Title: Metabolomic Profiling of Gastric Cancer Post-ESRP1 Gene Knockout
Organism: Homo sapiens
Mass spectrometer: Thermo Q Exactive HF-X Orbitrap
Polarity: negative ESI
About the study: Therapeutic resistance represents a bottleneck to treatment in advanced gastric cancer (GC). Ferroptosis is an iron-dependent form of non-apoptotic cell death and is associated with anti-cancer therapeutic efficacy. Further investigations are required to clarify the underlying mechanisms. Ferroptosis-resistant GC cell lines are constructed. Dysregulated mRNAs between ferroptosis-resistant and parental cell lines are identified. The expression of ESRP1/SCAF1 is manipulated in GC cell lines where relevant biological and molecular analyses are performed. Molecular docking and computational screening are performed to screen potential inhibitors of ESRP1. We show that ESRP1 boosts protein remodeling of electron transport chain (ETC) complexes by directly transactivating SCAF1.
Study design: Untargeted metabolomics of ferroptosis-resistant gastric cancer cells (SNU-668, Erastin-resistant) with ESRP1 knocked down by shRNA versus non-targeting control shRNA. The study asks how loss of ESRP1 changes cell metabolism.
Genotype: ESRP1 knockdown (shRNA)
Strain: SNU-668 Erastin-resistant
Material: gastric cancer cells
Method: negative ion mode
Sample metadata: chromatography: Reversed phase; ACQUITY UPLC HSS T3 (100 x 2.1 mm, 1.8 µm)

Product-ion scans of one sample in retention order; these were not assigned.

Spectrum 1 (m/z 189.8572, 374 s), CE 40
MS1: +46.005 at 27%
(189.8575 132) (161.8748 127) (145.8621 163) (143.8645 999) (61.9874 237)

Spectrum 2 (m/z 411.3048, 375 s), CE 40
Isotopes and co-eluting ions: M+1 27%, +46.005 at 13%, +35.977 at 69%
(411.3085 999) (353.1853 27) (347.2885 49) (327.1628 47) (311.1723 58) (303.1152 35) (119.9470 25) (79.9566 31) (61.9870 27)

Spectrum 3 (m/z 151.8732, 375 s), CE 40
(151.8732 999) (118.8992 97) (94.9239 857) (92.9269 470)

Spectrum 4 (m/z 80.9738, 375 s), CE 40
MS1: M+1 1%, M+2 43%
(80.9379 5) (80.9158 999) (80.8944 5)

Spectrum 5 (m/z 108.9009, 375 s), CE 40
(108.9014 999) (102.8571 323) (93.7068 275) (71.8027 309) (55.0586 350)

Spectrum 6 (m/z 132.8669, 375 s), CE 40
(132.8666 348) (116.9197 130) (115.9196 999) (100.9329 154) (99.9247 437)

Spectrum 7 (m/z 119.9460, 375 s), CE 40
(119.9462 34) (61.9873 999)

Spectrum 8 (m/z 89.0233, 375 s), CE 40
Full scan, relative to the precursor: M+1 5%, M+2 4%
(89.0233 999) (87.0072 18) (71.0127 28) (55.7715 10)

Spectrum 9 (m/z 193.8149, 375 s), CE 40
(193.8149 43) (160.8413 999) (158.8458 100)

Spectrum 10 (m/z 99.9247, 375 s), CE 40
(99.9247 999)

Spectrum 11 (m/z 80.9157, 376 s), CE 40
(80.9375 5) (80.9157 999)

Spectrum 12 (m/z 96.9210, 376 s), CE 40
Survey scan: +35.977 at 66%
(96.9209 999) (80.0566 82) (78.9577 395) (76.0585 69)

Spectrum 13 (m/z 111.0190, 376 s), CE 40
(111.0194 999) (87.2489 157) (74.5285 152) (68.9947 726)

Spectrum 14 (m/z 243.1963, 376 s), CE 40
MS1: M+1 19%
(243.1969 999) (198.1931 67) (197.1903 565) (164.8353 107) (162.8379 291) (158.9751 93) (115.9198 128) (105.9684 29) (100.9325 156) (61.9873 34)

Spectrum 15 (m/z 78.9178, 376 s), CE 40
(78.9580 18) (78.9393 5) (78.9177 999)

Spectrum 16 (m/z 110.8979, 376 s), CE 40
(110.8975 786) (68.9945 999)

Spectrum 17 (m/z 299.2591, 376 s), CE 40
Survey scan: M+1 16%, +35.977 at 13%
(299.2591 999) (253.2552 59) (170.9301 25) (165.0368 34) (94.9231 44) (92.9269 95) (80.1059 29)

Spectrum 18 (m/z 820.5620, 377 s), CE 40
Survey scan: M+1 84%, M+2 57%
(771.5748 130) (770.5673 423) (303.1118 41) (282.2540 121) (281.3193 50) (281.2485 999) (281.1746 32) (92.9275 35) (78.9582 101) (61.9872 752)

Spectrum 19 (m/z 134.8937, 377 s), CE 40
(134.8937 999) (99.9247 42)

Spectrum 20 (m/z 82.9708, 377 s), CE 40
(80.1324 804) (75.8206 797) (73.7724 844) (73.6870 822) (72.1950 913) (68.4552 884) (68.4301 881) (67.7199 817) (67.1805 800) (65.6581 922) (65.5427 908) (63.5113 999) (63.0785 712) (62.5994 772) (59.7446 819) (58.3677 773) (56.9316 963) (53.5180 779) (50.9087 784)

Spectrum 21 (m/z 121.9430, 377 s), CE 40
(121.9425 42) (80.0627 31) (63.9911 30) (61.9873 999)

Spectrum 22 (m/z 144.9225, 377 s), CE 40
(115.9199 36) (100.9331 43) (61.9873 999)

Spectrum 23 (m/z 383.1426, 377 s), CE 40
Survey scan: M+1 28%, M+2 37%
(383.1417 123) (326.1881 149) (325.1839 999) (184.0166 41) (183.0113 281) (162.8381 32)

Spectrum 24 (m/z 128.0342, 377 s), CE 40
(128.0344 999) (97.9492 117) (61.9873 719)

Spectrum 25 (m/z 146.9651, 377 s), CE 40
(61.9872 999)

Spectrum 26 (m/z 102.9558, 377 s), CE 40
(83.9789 965) (74.9608 999)

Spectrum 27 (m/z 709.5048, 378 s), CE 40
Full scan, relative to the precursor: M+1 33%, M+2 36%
(660.5101 237) (659.5150 826) (168.0424 474) (78.9579 999)

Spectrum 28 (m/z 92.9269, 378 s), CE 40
(92.9269 999) (80.0713 12) (60.2593 11)

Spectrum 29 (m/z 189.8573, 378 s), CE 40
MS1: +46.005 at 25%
(189.8577 125) (161.8752 114) (145.8622 149) (143.8645 999) (61.9873 271)

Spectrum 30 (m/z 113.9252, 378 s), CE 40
(113.9253 340) (99.9247 999) (97.9303 127)
